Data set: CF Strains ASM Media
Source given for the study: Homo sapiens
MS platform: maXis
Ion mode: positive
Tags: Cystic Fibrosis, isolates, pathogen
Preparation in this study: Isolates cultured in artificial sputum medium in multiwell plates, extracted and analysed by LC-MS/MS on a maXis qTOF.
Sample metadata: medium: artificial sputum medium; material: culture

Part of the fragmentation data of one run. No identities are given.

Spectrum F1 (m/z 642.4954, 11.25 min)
m/z          相対強度
-------------------------
98.986       0.06
114.079      0.05
115.082      0.05
133.088      0.05
165.056      0.16
166.108      0.05
175.044      0.05
185.077      0.05
185.097      0.06
193.053      0.12
194.057      0.05
195.067      0.08
209.117      0.05
210.081      0.05
211.061      1.00
213.076      0.23
214.079      0.09
229.078      0.15
231.087      0.05
250.249      0.05
255.157      0.05
264.264      0.05
287.065      0.06
317.210      0.06
325.203      0.10
357.215      0.05
363.182      0.06
374.256      0.05
419.233      0.05
474.297      0.09
475.301      0.06
487.323      0.05
535.321      0.16
536.323      0.05
588.505      0.05
639.524      0.05

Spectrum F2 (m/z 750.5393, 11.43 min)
m/z          相対強度
-------------------------
87.056       0.06
98.075       0.05
171.124      0.05
200.121      0.05
233.174      0.06
235.103      0.06
251.096      0.14
252.101      0.05
269.144      0.08
311.119      0.06
320.157      0.18
330.174      0.06
360.205      0.05
444.291      0.05
493.447      0.05
526.751      0.05
536.391      0.06
537.407      0.05
554.412      0.15
555.401      0.06
575.371      0.06
576.391      0.15
636.409      0.08
637.429      0.05
666.530      0.20
667.537      0.22
668.541      0.05
686.522      0.06
688.512      0.41
689.518      0.15
690.522      0.10
746.547      0.08
747.509      0.19
748.536      1.00
748.651      0.08
750.544      0.18

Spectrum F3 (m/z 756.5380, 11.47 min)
m/z          相対強度
-------------------------
80.951       0.11
130.080      0.08
145.086      0.08
164.027      0.10
184.075      0.98
229.139      0.09
231.109      0.08
233.918      0.09
244.164      0.10
264.120      0.08
283.124      0.09
298.287      0.07
302.146      0.08
305.127      0.08
311.227      0.07
320.155      0.27
320.198      0.10
321.153      0.15
325.141      0.08
359.182      0.08
369.357      0.09
393.234      0.11
402.134      0.08
416.977      0.08
449.328      0.09
498.391      0.08
506.385      0.08
584.391      0.10
642.504      0.09
661.608      0.08
685.516      0.08
696.523      0.16
697.511      0.10
753.565      0.19
754.595      0.13
756.539      1.00

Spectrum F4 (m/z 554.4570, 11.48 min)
m/z          相対強度
-------------------------
113.063      0.07
151.107      0.07
159.072      0.11
160.074      0.11
167.040      0.10
181.057      0.08
219.815      0.07
263.209      0.06
264.271      0.08
271.280      0.08
279.255      0.10
287.288      0.10
288.198      1.00
288.249      0.08
289.200      0.23
290.204      0.11
298.298      0.08
299.225      0.09
299.311      0.07
313.285      0.07
316.229      0.25
317.051      0.08
317.238      0.08
317.288      0.08
322.332      0.09
381.296      0.07
382.368      0.07
427.310      0.06
446.442      0.07
475.304      0.07
513.420      0.08
530.324      0.07
535.550      0.07
536.328      0.07
550.638      0.07
551.631      0.10

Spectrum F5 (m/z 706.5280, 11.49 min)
m/z          相対強度
-------------------------
98.069       0.09
101.072      0.20
101.092      0.10
133.109      0.09
168.846      0.09
184.074      0.34
185.135      0.07
200.130      0.07
240.125      0.07
254.286      0.09
260.166      0.18
266.249      0.09
273.194      0.07
288.123      0.13
291.219      0.07
336.219      0.16
363.206      0.07
375.342      0.07
392.283      0.07
436.272      0.11
438.289      0.12
439.288      0.07
448.334      0.08
449.355      0.08
492.324      0.10
494.365      0.10
548.396      0.08
550.280      0.09
550.406      0.17
552.357      0.07
554.854      0.07
594.399      0.17
604.458      0.09
703.518      0.11
704.613      0.07
706.528      1.00

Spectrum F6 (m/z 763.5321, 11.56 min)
m/z          相対強度
-------------------------
102.087      0.10
119.082      0.11
151.077      0.12
164.020      0.13
184.075      0.81
217.933      0.13
226.143      0.12
235.127      0.10
264.120      0.14
286.143      0.11
295.079      0.10
310.242      0.12
325.233      0.11
345.194      0.11
355.241      0.13
393.226      0.10
475.321      0.11
476.294      0.10
487.318      0.10
518.841      0.15
539.297      0.11
613.917      0.12
617.449      0.11
648.575      0.11
650.471      0.22
651.225      0.11
651.395      0.12
695.340      0.10
701.493      0.14
759.594      0.13
760.526      0.13
760.580      0.19
761.522      0.43
761.602      0.12
761.934      0.11
763.531      1.00

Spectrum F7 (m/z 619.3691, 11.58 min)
m/z          相対強度
-------------------------
59.942       0.21
99.079       0.22
107.045      0.20
121.102      0.28
150.036      0.21
156.143      0.20
157.123      0.20
164.080      0.20
179.070      0.23
181.105      0.24
186.126      0.35
186.226      0.25
187.087      0.30
198.978      0.23
242.936      0.22
264.266      0.38
265.270      0.22
290.941      0.25
321.245      0.21
393.968      0.20
416.957      0.20
437.699      0.21
440.928      0.24
455.989      0.20
477.982      0.31
478.043      0.21
519.997      0.21
540.009      0.30
540.734      0.21
573.415      0.25
598.476      0.23
616.597      0.27
617.410      0.22
617.452      0.28
617.498      0.20
619.370      1.00

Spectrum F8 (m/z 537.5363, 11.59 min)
m/z          相対強度
-------------------------
125.140      0.13
147.058      0.09
149.049      0.10
165.075      0.12
191.193      0.18
223.066      0.12
232.816      0.12
239.257      0.10
250.253      0.12
254.218      0.11
254.256      0.10
254.782      0.10
256.260      0.16
257.270      0.14
262.249      0.29
262.283      0.12
264.271      0.21
264.306      0.11
266.246      0.09
268.984      0.12
281.055      0.10
281.296      0.20
282.284      1.00
283.035      0.14
283.280      0.20
283.342      0.12
299.065      0.15
299.307      0.28
300.064      0.20
300.092      0.10
301.074      0.10
318.795      0.15
343.291      0.11
344.969      0.09
417.042      0.10
495.391      0.13

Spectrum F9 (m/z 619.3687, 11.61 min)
m/z          相対強度
-------------------------
107.049      0.29
148.085      0.31
159.117      0.21
243.941      0.20
264.280      0.20
278.242      0.21
282.276      0.22
312.069      0.19
323.733      0.21
329.957      0.25
331.948      0.44
351.974      0.22
372.439      0.17
391.985      0.21
393.973      0.31
411.991      0.26
415.977      0.60
455.208      0.19
455.999      0.26
475.999      0.17
477.456      0.23
477.993      0.41
478.042      0.22
478.994      0.26
497.982      0.20
509.282      0.21
511.266      0.22
517.773      0.19
540.011      0.96
541.020      0.21
558.019      0.19
573.371      0.26
586.568      0.25
612.194      0.30
616.495      0.20
619.371      1.00

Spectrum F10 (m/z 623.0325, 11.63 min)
m/z          相対強度
-------------------------
195.230      0.17
216.781      0.26
229.925      0.18
246.977      0.26
248.915      0.26
264.267      0.16
269.953      0.18
270.008      0.23
274.940      0.20
280.269      0.16
288.944      0.30
296.251      0.25
310.995      0.22
333.948      0.23
357.177      0.18
393.974      0.27
395.856      0.17
399.252      0.26
413.980      0.24
415.967      0.27
416.005      0.19
455.213      0.20
455.994      0.61
456.205      0.19
457.999      0.16
475.996      0.22
477.988      0.35
498.022      0.17
514.224      0.20
519.983      0.28
540.003      1.00
558.018      0.45
619.371      0.17
619.752      0.18
620.375      0.31
623.031      0.79

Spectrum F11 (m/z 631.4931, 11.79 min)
m/z          相対強度
-------------------------
115.077      0.09
135.125      0.10
146.983      0.10
234.128      0.12
264.270      0.17
268.158      0.11
278.156      0.10
283.298      0.09
302.970      0.09
313.985      0.09
319.230      0.32
320.254      0.09
342.215      0.16
353.357      0.10
367.331      0.09
376.254      0.13
418.254      0.14
449.382      0.10
474.314      0.24
477.407      0.08
479.403      0.10
499.326      0.11
530.375      0.39
531.385      0.19
576.497      0.11
583.802      0.08
586.433      0.24
586.528      0.09
587.120      0.11
590.415      0.11
621.420      0.09
624.357      0.10
628.515      0.09
629.379      0.10
629.434      0.10
631.489      1.00

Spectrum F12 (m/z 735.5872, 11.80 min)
m/z          相対強度
-------------------------
87.042       0.14
115.934      0.13
149.049      0.13
156.142      0.14
164.006      0.12
184.000      0.15
184.074      0.29
228.108      0.14
237.093      0.14
279.134      0.46
302.863      0.12
303.137      0.12
335.268      0.12
338.273      0.13
338.387      0.13
391.258      1.00
392.264      0.20
409.271      0.27
427.287      0.16
465.323      0.12
490.521      0.14
497.289      0.12
521.397      0.54
522.399      0.12
524.404      0.12
592.561      0.13
598.475      0.12
621.370      0.20
623.476      0.12
640.881      0.14
651.553      0.15
654.642      0.16
678.361      0.12
678.474      0.14
700.822      0.12
735.591      0.20

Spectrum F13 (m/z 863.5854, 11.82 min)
m/z          相対強度
-------------------------
131.034      0.07
139.145      0.06
171.139      0.07
200.169      0.11
201.160      0.07
221.122      0.06
229.142      0.09
245.088      0.07
247.093      0.11
262.207      0.07
265.108      0.07
267.177      0.07
275.996      0.07
293.116      0.06
293.170      0.09
294.183      0.06
296.180      0.06
306.145      0.06
311.112      0.21
320.212      0.06
359.243      0.07
360.143      0.07
389.192      0.07
416.215      0.06
417.270      0.07
543.487      0.06
576.490      0.10
701.682      0.06
743.548      0.06
801.534      0.10
803.558      0.06
803.637      0.06
804.557      0.09
860.607      0.11
861.572      0.32
863.584      1.00

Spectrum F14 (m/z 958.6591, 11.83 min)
m/z          相対強度
-------------------------
138.122      0.10
141.890      0.07
175.139      0.09
233.177      0.09
302.304      0.07
316.184      0.08
349.120      0.10
369.151      0.09
369.193      0.07
379.303      0.08
392.289      0.06
408.175      0.07
462.272      0.07
478.329      0.09
483.277      0.06
590.373      0.08
617.409      0.10
629.390      0.07
711.780      0.07
730.157      0.10
763.532      0.09
768.555      0.10
778.268      0.06
787.506      0.08
793.470      0.07
846.555      0.09
868.260      0.06
880.634      0.06
896.615      0.07
898.645      0.09
931.125      0.10
954.661      0.07
956.642      0.13
956.800      0.08
956.960      0.09
958.660      1.00

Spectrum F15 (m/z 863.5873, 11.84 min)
m/z          相対強度
-------------------------
141.089      0.05
200.167      0.13
201.185      0.06
225.229      0.06
231.100      0.05
235.093      0.06
278.186      0.08
293.099      0.06
293.129      0.06
294.175      0.06
311.114      0.17
311.146      0.06
316.160      0.05
323.161      0.06
362.154      0.05
367.180      0.11
368.182      0.05
391.280      0.07
433.285      0.07
436.265      0.05
479.025      0.05
497.309      0.07
608.453      0.07
627.636      0.08
675.627      0.06
684.761      0.05
743.528      0.05
802.537      0.10
803.573      0.09
804.564      0.06
805.571      0.09
826.645      0.05
845.567      0.05
859.603      0.12
861.568      0.26
863.584      1.00

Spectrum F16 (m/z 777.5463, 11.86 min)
m/z          相対強度
-------------------------
126.002      0.09
151.041      0.09
203.076      0.10
213.109      0.12
233.175      0.11
261.174      0.13
265.070      0.09
266.073      0.08
267.086      0.21
273.193      0.09
280.136      0.09
285.106      0.08
293.098      0.08
330.134      0.09
339.149      0.16
341.158      0.08
342.164      0.13
350.242      0.08
391.315      0.09
394.343      0.11
409.349      0.09
494.285      0.09
521.396      0.10
530.859      0.13
553.310      0.10
575.442      0.09
603.569      0.08
653.556      0.09
665.413      0.13
666.448      0.10
715.499      0.19
717.370      0.08
718.545      0.11
735.589      0.08
775.531      0.94
777.544      1.00

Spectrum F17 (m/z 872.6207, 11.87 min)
m/z          相対強度
-------------------------
87.048       0.18
189.105      0.20
226.945      0.19
227.098      0.13
258.166      0.21
279.222      0.16
285.226      0.19
288.198      0.17
319.221      0.22
323.112      0.23
328.161      0.13
362.161      0.14
367.115      0.16
368.098      0.17
374.191      0.16
395.247      0.15
397.190      0.18
399.242      0.16
420.207      0.22
421.208      0.16
429.231      0.15
449.290      0.16
453.239      0.14
532.340      0.13
576.502      0.15
592.432      0.13
609.095      0.15
630.468      0.14
652.347      0.19
699.325      0.15
817.576      0.13
830.020      0.15
840.631      0.15
870.601      0.79
870.786      0.19
872.619      1.00

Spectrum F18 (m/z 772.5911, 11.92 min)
m/z          相対強度
-------------------------
119.058      0.15
133.097      0.15
184.073      0.14
193.092      0.14
203.983      0.17
206.169      0.18
215.153      0.18
216.102      0.17
221.077      0.17
239.088      0.32
247.069      0.18
249.075      0.20
251.174      0.15
265.070      0.36
266.071      0.19
267.088      1.00
268.090      0.26
279.088      0.21
283.091      0.24
284.085      0.16
285.099      0.33
313.170      0.16
336.149      0.17
339.140      0.18
341.158      0.22
342.172      0.15
363.137      0.18
396.195      0.15
417.305      0.16
437.214      0.14
538.386      0.14
639.483      0.15
663.417      0.15
696.545      0.22
715.505      0.17
717.523      0.15

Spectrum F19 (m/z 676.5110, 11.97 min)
m/z          相対強度
-------------------------
153.055      0.45
155.066      0.50
183.068      0.45
211.099      0.46
227.130      0.47
241.197      0.40
265.292      0.41
270.292      0.48
282.302      0.50
284.273      0.35
288.201      0.35
320.198      0.34
324.187      0.36
324.309      0.37
352.231      0.37
372.957      0.42
432.387      0.47
434.262      0.37
498.887      0.36
504.421      0.42
505.377      0.35
511.271      0.46
517.479      0.35
527.881      0.50
557.471      0.37
565.400      0.41
596.502      0.36
614.473      0.40
616.488      0.59
617.490      0.37
619.306      0.37
623.384      0.50
671.720      0.37
674.495      0.64
674.611      0.37
676.503      1.00

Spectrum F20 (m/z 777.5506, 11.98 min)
m/z          相対強度
-------------------------
157.128      0.03
195.103      0.05
200.121      0.04
215.151      0.03
217.112      0.04
221.083      0.06
223.108      0.04
226.951      0.03
229.140      0.04
239.092      0.05
249.083      0.04
267.091      0.18
268.096      0.05
269.111      0.04
283.087      0.05
285.098      0.24
285.146      0.04
286.109      0.04
313.203      0.03
321.231      0.03
335.225      0.03
335.269      0.04
342.164      0.05
391.288      0.06
404.249      0.04
447.342      0.04
454.281      0.04
663.413      0.03
715.511      0.05
716.338      0.04
717.518      0.08
717.621      0.04
718.541      0.06
721.491      0.05
775.532      0.31
777.548      1.00

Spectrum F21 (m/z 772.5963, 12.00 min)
m/z          相対強度
-------------------------
67.097       0.19
136.084      0.20
177.091      0.18
195.006      0.33
221.081      0.33
239.101      0.18
249.080      0.23
249.132      0.29
251.096      0.17
265.075      0.39
267.088      1.00
267.135      0.21
268.092      0.31
268.169      0.22
283.088      0.28
285.101      0.85
288.198      0.22
288.225      0.21
325.144      0.19
336.187      0.20
339.141      0.29
362.233      0.18
367.145      0.20
437.225      0.21
489.366      0.20
547.326      0.20
662.613      0.18
663.417      0.33
684.595      0.19
685.282      0.17
692.529      0.18
719.540      0.17
741.600      0.18
754.453      0.19
770.566      0.24
770.672      0.18

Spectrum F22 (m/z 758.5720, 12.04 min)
m/z          相対強度
-------------------------
54.959       0.12
105.114      0.18
115.077      0.14
116.122      0.13
146.982      0.13
165.075      0.12
174.158      0.14
184.075      1.00
185.082      0.14
186.134      0.12
221.087      0.13
223.062      0.11
224.144      0.11
225.038      0.14
231.156      0.12
233.086      0.12
249.077      0.12
267.088      0.23
281.050      0.14
285.095      0.16
299.059      0.13
300.066      0.15
307.158      0.14
337.163      0.12
355.244      0.11
418.301      0.15
419.245      0.14
429.093      0.12
432.094      0.12
503.323      0.13
612.523      0.14
637.509      0.13
700.533      0.11
748.478      0.11
756.568      0.16
758.568      0.53

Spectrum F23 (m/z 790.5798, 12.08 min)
m/z          相対強度
-------------------------
87.046       0.07
88.049       0.06
137.122      0.06
162.960      0.06
184.077      0.14
185.077      0.07
205.101      0.08
225.883      0.06
237.116      0.06
245.110      0.06
265.138      0.08
269.173      0.06
285.182      0.06
348.183      0.08
349.206      0.06
362.157      0.06
367.229      0.06
376.181      0.06
377.212      0.07
394.185      0.06
394.244      0.06
436.191      0.06
506.318      0.06
519.299      0.06
524.408      0.06
551.408      0.06
576.392      0.07
665.922      0.06
675.621      0.06
678.461      0.14
707.105      0.06
731.552      0.14
746.415      0.06
788.498      0.06
788.665      0.06
790.580      1.00

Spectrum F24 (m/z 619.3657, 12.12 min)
m/z          相対強度
-------------------------
117.086      0.18
145.100      0.21
226.948      0.18
227.205      0.18
238.154      0.35
255.878      0.21
262.254      0.22
282.285      0.19
289.238      0.40
299.789      0.18
311.297      0.18
351.236      0.26
351.955      0.29
415.974      0.24
463.229      0.16
478.002      0.26
496.001      0.21
540.020      0.26
557.464      0.22
560.523      0.20
567.311      0.16
572.503      0.16
573.345      0.37
573.381      0.34
575.303      0.18
575.379      0.17
600.558      0.20
602.025      0.19
606.516      0.18
608.687      0.27
616.504      0.34
616.565      0.17
616.653      0.21
617.398      0.50
617.467      0.43
619.363      1.00

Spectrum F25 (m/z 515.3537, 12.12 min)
m/z          相対強度
-------------------------
90.975       0.17
102.093      0.12
106.076      0.13
147.029      0.13
162.056      0.12
162.997      0.11
193.080      0.13
202.991      0.08
212.108      0.10
213.018      0.11
219.122      0.14
241.200      0.12
246.134      0.09
256.267      0.14
257.145      0.09
258.949      0.16
260.163      0.20
274.183      0.40
275.183      0.12
283.268      0.09
297.155      0.11
304.988      0.11
312.265      0.13
318.790      0.11
337.817      0.09
379.171      0.13
381.803      0.08
401.937      0.12
417.257      0.10
423.247      0.12
487.972      0.08
512.422      0.10
512.507      0.09
513.277      0.09
513.501      0.21
515.353      1.00

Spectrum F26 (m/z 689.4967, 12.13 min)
m/z          相対強度
-------------------------
60.948       0.02
87.046       0.03
95.089       0.03
101.069      0.03
176.137      0.03
195.067      0.02
207.101      0.02
240.055      0.02
259.071      0.03
263.128      0.02
284.002      0.02
305.210      0.02
328.356      0.03
332.228      0.02
339.298      0.02
347.283      0.02
353.126      0.02
359.227      0.02
420.308      0.02
465.248      0.06
465.340      0.03
466.244      0.05
470.988      0.02
485.477      0.03
549.502      0.03
577.374      0.30
577.446      0.03
578.374      0.11
578.431      0.02
579.392      0.05
631.486      0.03
686.327      0.02
686.515      0.03
686.548      0.03
686.664      0.03
689.497      1.00

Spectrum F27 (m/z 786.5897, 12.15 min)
m/z          相対強度
-------------------------
87.048       0.10
118.087      0.10
159.100      0.12
184.075      0.38
186.083      0.11
191.078      0.12
203.134      0.17
236.168      0.11
239.063      0.11
271.133      0.13
279.092      0.16
335.261      0.11
341.048      0.13
351.181      0.12
368.155      0.11
382.279      0.11
395.165      0.13
411.254      0.11
437.313      0.11
480.332      0.20
578.528      0.10
600.506      0.24
617.395      0.11
672.445      0.14
678.458      0.14
729.575      0.14
731.614      0.14
745.335      0.11
758.039      0.11
765.704      0.10
782.228      0.10
783.572      0.16
783.640      0.10
783.678      0.17
784.569      0.63
786.586      1.00

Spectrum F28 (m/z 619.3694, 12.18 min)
m/z          相対強度
-------------------------
140.900      0.17
168.012      0.19
177.133      0.22
183.963      0.22
222.043      0.20
229.995      0.26
233.277      0.20
252.120      0.21
264.284      0.24
282.229      0.17
310.015      0.17
331.952      0.29
332.979      0.28
351.967      0.19
383.278      0.22
393.977      0.20
395.971      0.23
420.418      0.19
433.993      0.24
456.004      0.20
493.985      0.19
538.291      0.17
540.005      0.17
549.524      0.22
558.023      0.22
558.432      0.24
560.524      0.17
588.399      0.24
601.554      0.17
615.579      0.20
616.210      0.19
616.526      0.29
617.447      0.21
617.482      0.17
617.557      0.18
619.370      1.00

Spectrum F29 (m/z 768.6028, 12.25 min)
m/z          相対強度
-------------------------
151.082      0.31
164.014      0.28
184.074      0.28
250.190      0.29
267.086      0.28
276.124      0.30
277.139      0.29
278.136      1.00
279.142      0.38
292.184      0.41
294.134      0.50
297.100      0.31
304.110      0.30
312.146      0.29
321.829      0.34
322.128      1.00
323.132      0.78
334.199      0.49
335.221      0.42
350.197      0.32
369.212      0.36
378.191      0.55
390.271      0.48
391.287      0.85
396.200      0.70
410.258      0.30
424.271      0.32
425.266      0.28
426.278      0.30
452.336      0.35
461.262      0.32
480.328      0.45
519.362      0.40
582.473      0.28
610.477      0.34
766.631      0.29

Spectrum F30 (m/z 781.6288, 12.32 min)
m/z          相対強度
-------------------------
86.099       0.20
115.073      0.15
115.116      0.15
146.985      0.34
147.065      0.18
158.964      0.15
163.076      0.19
164.016      0.16
184.075      0.24
203.131      0.16
215.156      0.16
244.135      0.38
246.149      0.33
246.182      0.15
274.141      0.20
287.691      0.19
290.135      0.27
297.098      0.26
316.120      0.25
318.135      0.37
336.144      1.00
337.150      0.31
359.215      0.19
364.209      0.15
373.259      0.22
376.130      0.16
388.258      0.19
392.206      0.26
406.257      0.30
446.237      0.16
452.302      0.16
577.526      0.22
609.677      0.16
674.458      0.22
683.688      0.18
727.557      0.20

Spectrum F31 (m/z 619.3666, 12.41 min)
m/z          相対強度
-------------------------
92.965       0.29
162.052      0.16
190.981      0.17
252.187      0.16
256.259      0.16
282.145      0.20
326.970      0.16
334.933      0.27
351.971      0.22
354.940      0.23
360.335      0.19
365.348      0.16
415.970      0.17
453.330      0.20
456.009      0.17
461.322      0.20
477.990      0.19
496.031      0.24
516.325      0.20
526.534      0.16
540.006      0.54
555.475      0.19
558.055      0.20
559.530      0.17
560.509      0.21
568.462      0.21
571.205      0.19
573.361      0.27
574.366      0.20
574.630      0.21
591.560      0.19
593.752      0.17
616.616      0.19
617.473      0.27
617.548      0.22
619.366      1.00

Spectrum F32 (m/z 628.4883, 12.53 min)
m/z          相対強度
-------------------------
123.122      0.06
133.969      0.07
159.966      0.07
242.291      0.09
265.279      0.07
275.051      0.06
298.801      0.05
317.209      0.07
328.229      0.07
341.197      0.07
347.245      0.08
348.324      0.05
367.357      0.06
368.383      0.09
384.277      0.06
438.983      0.08
447.773      0.06
489.012      0.07
493.435      0.07
515.327      0.06
520.362      0.07
526.360      0.07
560.500      1.00
560.626      0.07
561.324      0.08
561.505      0.44
562.508      0.19
564.705      0.05
579.367      0.05
585.416      0.06
590.337      0.06
590.501      0.05
608.980      0.06
612.571      0.06
613.610      0.05
625.547      0.08

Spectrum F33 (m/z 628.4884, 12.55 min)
m/z          相対強度
-------------------------
89.060       0.06
122.103      0.07
177.061      0.05
187.241      0.04
244.841      0.05
265.272      0.04
311.310      0.04
329.183      0.04
342.115      0.05
353.283      0.04
365.431      0.06
378.999      0.04
386.232      0.05
399.231      0.04
447.331      0.05
452.116      0.05
463.382      0.04
478.236      0.05
518.359      0.05
543.494      0.07
560.268      0.04
560.442      0.05
560.500      1.00
561.270      0.05
561.505      0.57
561.570      0.07
562.283      0.04
562.509      0.17
563.897      0.06
585.413      0.05
624.649      0.05
626.291      0.04
626.568      0.05

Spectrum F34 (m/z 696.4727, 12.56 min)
m/z          相対強度
-------------------------
176.054      0.12
194.039      0.13
211.090      0.12
218.118      0.11
278.215      0.10
279.196      0.10
298.207      0.10
304.262      0.09
323.245      0.09
325.201      0.10
395.443      0.11
426.319      0.10
437.269      0.18
461.351      0.10
473.349      0.15
475.282      0.10
476.273      0.11
492.327      0.09
519.367      0.16
557.758      0.14
559.536      0.13
560.098      0.10
560.500      1.00
561.498      0.51
562.506      0.19
563.528      0.12
615.718      0.10
680.613      0.10
682.611      0.10
692.507      0.30
692.546      0.13
693.459      0.10
693.515      0.15
694.394      0.11
694.514      0.13
694.629      0.15

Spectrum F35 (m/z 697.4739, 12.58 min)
m/z          相対強度
-------------------------
78.985       0.11
109.098      0.12
131.031      0.10
166.095      0.10
182.170      0.10
271.112      0.12
280.205      0.14
283.257      0.12
297.212      0.11
305.174      0.09
307.192      0.11
317.226      0.14
322.227      0.13
335.216      0.10
395.273      0.10
407.298      0.11
424.334      0.10
480.355      0.12
503.755      0.15
511.413      0.09
519.396      0.15
527.359      0.10
559.633      0.10
560.500      1.00
561.506      0.39
562.504      0.13
588.423      0.11
589.414      0.09
592.217      0.09
592.488      0.12
607.367      0.10
639.490      0.10
651.567      0.09
693.467      0.10
694.620      0.17
695.629      0.14

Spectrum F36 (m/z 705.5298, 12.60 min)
m/z          相対強度
-------------------------
133.088      0.10
184.077      0.40
227.118      0.12
245.122      0.09
250.158      0.10
262.187      0.09
295.167      0.13
304.150      0.09
322.174      0.19
326.206      0.12
334.188      0.09
388.294      0.18
422.291      0.12
429.325      0.09
434.288      0.09
441.391      0.08
463.293      0.09
481.307      0.09
490.157      0.08
547.405      0.09
560.501      0.21
562.511      0.16
591.392      0.14
593.406      0.12
606.543      0.09
634.501      0.13
639.496      0.23
639.981      0.09
640.502      0.11
643.490      0.11
645.524      0.14
646.513      0.11
681.445      0.10
703.050      0.11
703.507      0.31
705.529      1.00

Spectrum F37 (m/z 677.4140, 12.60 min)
m/z          相対強度
-------------------------
109.105      0.15
173.022      0.12
177.109      0.14
253.068      0.12
256.912      0.13
264.269      0.28
280.167      0.12
290.165      0.15
310.312      0.10
325.089      0.14
331.164      0.10
413.239      0.11
415.229      0.14
437.881      0.15
495.272      0.14
505.444      0.10
538.078      0.11
546.424      0.14
551.331      0.16
560.503      0.31
561.510      0.11
562.507      0.13
576.391      0.13
599.628      0.13
613.513      0.10
617.482      0.14
621.490      0.11
631.388      0.17
632.390      0.10
632.465      0.10
636.386      0.09
674.474      0.11
674.657      0.10
675.455      0.11
675.616      0.12
677.408      1.00

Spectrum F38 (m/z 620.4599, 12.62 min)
m/z          相対強度
-------------------------
121.082      0.18
140.082      0.28
163.170      0.23
214.996      0.18
242.291      0.24
254.795      0.18
280.258      0.20
283.278      0.22
301.188      0.19
307.018      0.19
336.178      0.24
340.353      0.18
361.748      0.21
402.013      0.23
415.002      0.23
421.237      0.25
455.990      0.20
470.694      0.26
501.065      0.18
522.528      0.20
529.581      0.21
540.002      0.34
556.507      0.20
557.910      0.52
558.563      0.25
560.504      0.94
561.500      1.00
562.508      0.46
573.283      0.19
573.352      0.50
573.421      0.22
588.350      0.18
601.357      0.19
617.479      0.60
618.474      0.31
618.599      0.80

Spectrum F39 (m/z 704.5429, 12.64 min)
m/z          相対強度
-------------------------
95.087       0.23
123.030      0.21
184.076      0.66
190.123      0.28
217.119      0.40
227.107      0.24
235.874      0.25
245.125      0.33
267.125      0.22
277.175      0.25
281.191      0.24
286.147      0.43
297.209      0.27
304.159      0.53
322.167      1.00
323.169      0.25
325.208      0.32
332.145      0.37
333.153      0.20
350.162      0.87
351.169      0.36
352.167      0.34
391.277      0.22
434.290      0.61
435.291      0.24
445.292      0.23
462.288      0.52
479.247      0.22
480.303      0.28
533.399      0.25
560.503      0.30
561.506      0.32
565.897      0.25
591.388      0.23
639.488      0.20
645.424      0.21

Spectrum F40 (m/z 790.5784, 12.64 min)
m/z          相対強度
-------------------------
87.044       0.08
124.088      0.11
184.073      0.12
190.125      0.09
191.105      0.09
200.124      0.10
203.136      0.09
207.101      0.10
247.834      0.09
258.141      0.08
261.082      0.09
269.107      0.09
277.971      0.09
279.094      0.15
282.109      0.10
298.107      0.11
310.316      0.09
335.192      0.09
450.298      0.09
506.374      0.10
511.347      0.09
521.305      0.09
535.417      0.11
560.359      0.08
560.503      0.16
576.377      0.11
598.223      0.10
634.509      0.08
674.471      0.09
675.460      0.13
678.453      0.17
679.440      0.11
786.590      0.16
787.585      0.25
787.608      0.27
790.579      1.00
